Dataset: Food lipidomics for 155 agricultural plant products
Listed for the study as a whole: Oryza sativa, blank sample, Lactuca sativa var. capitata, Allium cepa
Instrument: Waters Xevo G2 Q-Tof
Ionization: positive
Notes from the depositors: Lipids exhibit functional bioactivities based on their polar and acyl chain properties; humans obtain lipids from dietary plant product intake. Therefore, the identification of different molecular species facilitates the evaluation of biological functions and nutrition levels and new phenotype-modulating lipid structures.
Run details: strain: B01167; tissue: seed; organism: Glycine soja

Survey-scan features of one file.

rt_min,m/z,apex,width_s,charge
0.44,205.085,1.1e3,5,-
0.44,260.156,1.1e3,3,-
0.44,153.091,9.0e2,2,-
0.44,215.126,7.9e2,2,-
0.44,195.102,7.5e2,19,-
0.44,295.193,7.3e2,2,-
0.44,179.107,5.9e2,9,-
0.45,269.244,1.0e3,14,-
0.45,237.180,7.6e2,2,-
0.45,207.139,6.5e2,2,-
0.45,187.100,6.4e2,5,-
0.45,256.158,6.4e2,2,-
0.45,170.090,6.3e2,2,-
0.46,177.057,1.2e3,6,-
0.46,181.123,1.1e3,3,-
0.46,101.060,6.3e2,3,-
0.46,229.184,6.3e2,6,-
0.46,296.222,8.9e2,2,-
0.46,269.248,8.5e2,2,-
0.46,251.181,7.8e2,3,-
0.46,223.100,7.2e2,2,-
0.47,244.156,1.1e3,5,-
0.47,309.203,1.1e3,2,-
0.47,291.199,9.7e2,6,-
0.47,139.050,9.0e2,10,-
0.47,283.159,7.8e2,6,-
0.47,147.925,5.8e2,2,-
0.47,149.930,1.5e3,3,-
0.47,115.078,1.1e3,3,-
0.47,239.130,1.0e3,19,-
0.47,341.202,8.4e2,1,-
0.47,165.090,6.4e2,11,-
0.47,349.236,6.3e2,4,-
0.47,257.142,6.0e2,3,-
0.47,193.159,5.7e2,5,-
0.47,197.154,9.6e2,3,-
0.47,199.167,6.5e2,2,-
0.48,288.182,1.1e3,9,-
0.48,113.064,9.8e2,1,-
0.48,201.115,9.6e2,2,-
0.48,244.188,7.9e2,1,-
0.48,129.105,6.8e2,6,-
0.48,302.200,6.0e2,2,-
0.48,170.130,1.6e3,9,-
0.48,260.147,1.1e3,2,-
0.48,241.148,6.4e2,3,-
0.48,217.111,6.1e2,3,-
0.49,229.199,1.3e3,4,-
0.49,297.240,7.0e2,3,-
0.49,272.155,6.4e2,4,-
0.49,291.085,1.4e3,3,-
0.49,1070.559,1.2e3,3,1
0.49,209.115,1.0e3,2,-
0.49,167.112,8.0e2,4,-
0.49,225.146,7.3e2,4,-
0.50,185.118,1.3e3,7,-
0.50,177.054,1.1e3,2,-
0.50,580.160,7.6e2,4,-
0.50,225.113,7.1e2,5,-
0.50,251.130,5.6e2,3,-
0.50,205.091,9.2e2,4,-
0.50,283.149,7.8e2,3,-
0.51,185.081,6.9e2,8,-
0.51,239.161,6.6e2,3,-
0.51,274.163,6.5e2,3,-
0.51,173.116,6.3e2,2,-
0.51,246.170,1.1e3,11,-
0.51,213.149,8.9e2,4,-
0.51,253.150,6.8e2,3,-
0.51,173.086,6.7e2,2,-
0.51,139.045,6.6e2,2,-
0.51,181.128,6.3e2,5,-
0.51,304.176,5.7e2,4,-
0.51,275.199,1.2e3,4,-
0.51,291.194,1.1e3,2,-
0.51,255.161,1.1e3,3,-
0.51,237.111,1.0e3,2,-
0.51,239.132,9.1e2,7,-
0.51,179.104,7.6e2,3,-
0.51,269.145,7.1e2,3,-
0.51,199.135,5.8e2,6,-
0.52,251.189,1.3e3,3,-
0.52,157.087,1.2e3,5,-
0.52,193.149,1.1e3,2,-
0.52,253.144,8.9e2,7,-
0.52,244.159,8.6e2,1,-
0.52,141.088,8.4e2,2,-
0.52,213.154,7.9e2,2,-
0.52,283.152,7.8e2,4,-
0.52,215.129,7.2e2,6,-
0.52,293.175,6.0e2,5,-
0.52,193.123,5.8e2,2,-
0.52,188.958,1.7e3,10,-
0.52,171.150,1.3e3,22,-
0.52,251.178,8.6e2,2,-
0.52,248.171,7.1e2,2,-
0.52,409.243,6.0e2,2,-
0.52,155.114,5.9e2,2,-
0.53,171.103,1.0e3,3,-
0.53,195.125,8.9e2,3,-
0.53,271.188,8.0e2,2,-
0.53,269.173,7.1e2,3,-
0.53,137.097,7.0e2,13,-
0.53,255.124,6.0e2,1,-
0.53,187.136,5.9e2,2,-
0.53,248.162,5.8e2,2,-
0.53,199.182,1.1e3,3,-
0.53,197.122,8.8e2,3,-
0.53,129.100,7.3e2,2,-
0.54,391.281,6.1e2,2,-
0.54,267.118,5.8e2,2,-
0.54,173.080,6.4e2,2,-
0.54,225.109,6.3e2,2,-
0.54,279.231,5.6e2,3,-
0.55,262.170,8.0e2,3,-
0.55,279.237,7.9e2,3,-
0.55,234.141,7.0e2,2,-
0.55,211.097,6.8e2,5,-
0.55,289.069,6.5e2,2,-
0.55,134.120,6.4e2,2,-
0.55,211.132,1.9e3,4,-
0.55,251.182,9.4e2,3,-
0.55,241.145,8.0e2,6,-
0.55,251.158,6.1e2,3,-
0.55,139.114,5.8e2,1,-
0.56,274.168,1.0e3,2,-
0.56,271.193,8.2e2,5,-
0.56,246.170,7.9e2,2,-
0.56,153.130,7.3e2,1,-
0.56,304.177,5.9e2,2,-
0.56,215.120,1.1e3,2,-
0.56,225.185,6.1e2,2,-
0.57,199.169,7.8e2,3,-
0.57,229.110,6.4e2,3,-
0.57,194.122,5.8e2,2,-
0.57,195.141,6.6e2,5,-
0.57,237.151,6.4e2,3,-
0.57,260.151,1.5e3,17,-
0.57,204.140,1.0e3,3,-
0.57,245.139,9.6e2,4,-
0.58,249.207,2.1e3,4,-
0.58,269.140,9.8e2,3,-
0.58,195.135,9.1e2,3,-
0.58,207.173,8.3e2,2,-
0.58,243.124,8.2e2,3,-
0.58,283.156,7.4e2,5,-
0.58,239.164,6.6e2,4,-
0.58,945.468,1.3e3,2,-
0.58,255.161,1.2e3,7,-
0.58,201.112,1.2e3,5,-
0.58,225.115,8.2e2,2,-
0.58,199.100,7.7e2,7,-
0.58,272.184,7.5e2,2,-
0.58,286.171,7.3e2,2,-
0.59,190.958,1.3e3,11,-
0.59,204.126,7.8e2,2,-
0.59,318.193,7.7e2,6,-
0.59,225.150,7.5e2,3,-
0.59,181.087,6.9e2,1,-
0.59,205.090,1.1e3,6,-
0.59,139.077,1.1e3,5,-
0.59,123.115,8.3e2,2,-
0.59,215.167,7.7e2,1,-
0.59,289.176,5.9e2,2,-
0.59,255.195,5.6e2,3,-
0.60,1069.548,1.3e3,2,-
0.60,262.166,8.7e2,4,-
0.60,258.135,6.4e2,2,-
0.60,272.151,6.2e2,3,-
0.60,171.135,6.9e2,2,-
0.60,251.165,6.6e2,4,-
0.61,253.147,1.1e3,4,-
0.61,285.169,6.2e2,4,-
0.61,197.154,1.2e3,5,-
0.61,369.262,1.1e3,2,-
0.61,391.286,6.0e2,5,-
0.61,1070.556,1.3e3,7,-
0.61,197.118,1.3e3,5,-
0.61,195.127,6.6e2,2,-
0.62,279.160,2.1e3,4,-
0.62,209.117,1.3e3,2,-
0.62,255.125,1.0e3,3,-
0.62,304.174,7.8e2,4,-
0.62,275.196,7.1e2,2,-
0.62,155.069,6.4e2,4,-
0.62,925.486,6.2e2,3,-
0.62,151.101,6.1e2,2,-
0.63,293.215,7.5e2,4,-
0.63,185.084,7.1e2,3,-
0.63,215.129,7.0e2,2,-
0.63,111.082,6.9e2,7,-
0.63,181.126,5.8e2,2,-
0.63,333.193,5.7e2,1,-
0.63,213.114,1.3e3,20,-
0.63,269.135,9.5e2,3,-
0.63,275.165,7.3e2,2,-
0.63,271.189,6.3e2,5,-
0.63,271.150,5.8e2,3,-
0.64,123.082,1.7e3,10,-
0.64,249.206,1.3e3,2,-
0.64,225.112,9.9e2,9,-
0.64,237.184,7.0e2,2,-
0.64,204.142,6.1e2,3,-
0.64,165.092,6.0e2,7,-
0.64,235.133,5.9e2,3,-
0.64,255.198,5.8e2,2,-
0.64,293.210,1.0e3,6,-
0.65,227.127,2.3e3,2,-
0.65,267.151,9.3e2,4,-
0.65,269.250,9.0e2,3,-
0.65,243.121,5.7e2,3,-
0.65,274.167,1.2e3,2,-
0.66,155.108,1.3e3,10,-
0.66,241.146,9.8e2,4,-
0.66,267.123,5.8e2,4,-
0.66,302.195,5.8e2,4,-
0.66,239.126,1.4e3,1,-
0.66,205.085,1.2e3,4,-
0.66,209.121,8.3e2,3,-
0.66,253.184,7.1e2,4,-
0.66,218.139,6.9e2,2,-
0.66,199.136,6.0e2,5,-
0.66,275.202,1.4e3,6,-
0.66,211.097,9.5e2,4,-
0.66,228.129,8.7e2,2,-
0.66,318.196,7.9e2,2,-
0.66,193.124,7.6e2,3,-
0.66,193.161,6.4e2,2,-
0.66,255.195,5.7e2,6,-
0.67,197.118,1.2e3,8,-
0.67,101.060,9.6e2,2,-
0.67,179.109,7.9e2,11,-
0.67,129.103,7.5e2,6,-
0.67,234.134,5.9e2,3,-
0.67,945.478,1.6e3,8,-
0.67,246.170,1.0e3,4,-
0.67,125.094,9.4e2,1,-
0.67,257.140,9.1e2,11,-
0.67,127.075,6.8e2,2,-
0.67,137.098,6.7e2,6,-
0.67,130.161,6.1e2,5,-
0.68,185.122,1.1e3,3,-
0.68,297.237,7.6e2,3,-
0.68,276.147,6.7e2,1,-
0.68,946.494,6.4e2,2,-
0.68,223.134,6.1e2,8,-
0.68,449.111,1.5e3,2,1
0.69,253.177,7.7e2,3,1
0.70,239.130,9.7e2,3,-
0.70,253.182,8.1e2,4,-
0.70,199.097,7.4e2,6,-
0.70,946.483,6.9e2,3,-
0.70,195.137,1.4e3,2,-
0.70,137.094,6.0e2,3,-
0.71,893.489,2.2e3,8,-
0.71,157.087,1.3e3,9,-
0.71,262.167,1.1e3,2,-
0.71,213.149,1.0e3,7,-
0.71,237.150,9.7e2,4,-
0.71,245.137,9.4e2,9,-
0.71,244.161,7.3e2,2,-
0.71,279.162,2.1e3,2,1
0.71,293.213,9.0e2,3,-
0.71,201.115,8.1e2,1,-
0.71,227.202,7.6e2,5,-
0.71,229.108,7.1e2,4,-
0.72,229.145,1.5e3,12,-
0.72,185.117,1.2e3,4,-
0.72,139.051,1.1e3,3,-
0.72,193.128,9.7e2,2,-
0.72,153.092,9.6e2,3,-
0.72,231.161,9.6e2,8,-
0.72,269.180,8.8e2,3,-
0.72,195.102,7.9e2,4,-
0.72,111.086,6.4e2,2,-
0.72,283.155,6.0e2,5,-
0.72,146.982,1.6e3,38,-
0.72,237.145,6.2e2,3,-
0.72,170.129,1.6e3,8,-
0.72,188.959,1.4e3,11,-
0.72,894.491,1.1e3,4,-
0.72,187.097,9.4e2,4,-
0.72,169.124,7.8e2,15,-
0.72,219.174,6.7e2,1,-
0.73,213.185,8.7e2,2,-
0.73,129.100,6.5e2,3,-
0.73,156.113,6.2e2,1,-
0.73,262.165,6.8e2,5,-
0.73,257.144,6.6e2,2,-
0.73,915.470,5.8e2,3,-
0.73,269.170,5.7e2,3,-
0.73,251.125,5.6e2,4,-
0.74,311.186,1.3e3,2,-
0.74,391.284,9.6e2,2,-
0.74,223.135,6.9e2,3,-
0.74,235.163,6.1e2,3,-
0.74,181.121,7.7e2,2,-
0.74,314.248,6.4e2,2,-
0.74,293.176,5.6e2,1,-
0.75,225.112,1.1e3,2,-
0.75,244.153,1.0e3,2,-
0.75,190.957,1.0e3,7,-
0.75,211.172,7.3e2,2,-
0.75,296.225,6.8e2,2,-
0.75,295.228,1.8e3,8,-
0.75,241.142,9.0e2,4,-
0.75,165.092,6.9e2,2,-
0.75,256.225,6.6e2,3,-
0.75,237.183,6.0e2,3,-
0.76,255.162,1.3e3,5,-
0.76,304.176,1.1e3,3,-
0.76,893.488,1.0e3,2,-
0.76,195.125,6.1e2,3,-
0.76,111.093,5.8e2,1,-
0.76,155.109,1.3e3,8,-
0.76,449.110,1.2e3,3,-
0.76,288.180,1.0e3,1,-
0.76,945.490,7.1e2,2,-
0.76,295.192,6.0e2,4,-
0.76,335.220,1.7e3,6,-
0.76,123.082,1.5e3,16,-
0.76,195.141,1.2e3,4,-
0.76,197.116,9.3e2,4,-
0.76,199.134,8.6e2,5,-
0.76,283.160,8.1e2,2,-
0.76,195.107,7.8e2,2,-
0.76,101.062,7.1e2,1,-
0.76,243.128,6.2e2,4,-
0.77,277.218,1.4e3,3,-
0.77,258.141,8.5e2,2,-
0.77,187.100,7.0e2,3,-
0.77,225.116,1.1e3,2,-
0.77,295.187,9.7e2,2,-
0.77,204.125,8.0e2,2,-
0.77,269.250,7.4e2,6,-
0.77,181.126,6.6e2,1,-
0.78,137.096,9.4e2,2,-
0.78,211.100,7.6e2,3,-
0.78,285.171,6.8e2,7,-
0.78,165.094,5.8e2,3,-
0.78,449.105,1.4e3,5,-
0.78,211.094,6.9e2,3,-
0.78,272.156,6.8e2,1,-
0.79,241.147,9.2e2,5,-
0.79,143.074,5.7e2,3,-
0.79,239.128,1.3e3,6,-
0.79,171.100,1.2e3,5,-
0.79,288.183,1.0e3,8,-
0.79,183.140,6.8e2,5,-
0.79,171.104,1.5e3,24,-
0.79,195.136,8.5e2,2,-
0.79,241.143,8.1e2,2,-
0.79,371.287,7.8e2,2,-
0.79,205.092,6.7e2,2,-
0.79,229.105,5.8e2,5,-
0.80,213.113,1.2e3,19,-
0.80,185.120,1.1e3,5,-
0.80,146.986,8.4e2,2,-
0.80,129.101,6.6e2,3,-
0.80,271.190,6.6e2,3,-
0.80,197.154,6.5e2,7,-
0.80,237.141,5.7e2,2,-
0.80,449.111,1.6e3,3,-
0.80,251.128,7.3e2,5,-
0.80,295.194,6.4e2,4,-
0.81,314.242,6.6e2,4,-
0.81,194.121,7.9e2,4,-
0.81,276.183,6.1e2,3,-
0.81,239.163,5.7e2,8,-
0.82,579.155,1.2e3,3,-
0.82,306.196,7.3e2,2,-
0.82,157.088,1.4e3,9,-
0.82,209.121,1.1e3,4,-
0.82,255.194,7.0e2,6,-
0.82,237.171,5.8e2,3,-
0.83,251.183,1.0e3,2,-
0.83,199.171,9.0e2,4,-
0.83,283.151,7.7e2,3,-
0.83,257.215,7.0e2,2,-
0.83,311.185,6.6e2,2,-
0.83,195.145,6.2e2,2,-
0.84,228.196,1.7e3,3,-
0.84,205.087,1.3e3,13,-
0.84,193.125,6.8e2,2,-
0.84,230.141,6.1e2,2,-
0.84,195.123,6.1e2,2,-
0.84,304.177,5.7e2,2,-
0.84,318.186,7.3e2,3,-
0.84,262.168,7.0e2,9,-
0.85,215.026,9.0e2,1,-
0.85,209.114,7.0e2,1,-
0.85,193.121,6.7e2,2,-
0.85,281.146,5.6e2,3,-
0.85,255.200,5.8e2,3,-
0.86,147.933,1.9e3,18,-
0.86,449.109,1.4e3,3,1
0.86,311.179,9.6e2,2,1
0.86,304.171,9.5e2,2,-
0.86,197.119,9.4e2,9,-
0.86,115.078,8.9e2,11,-
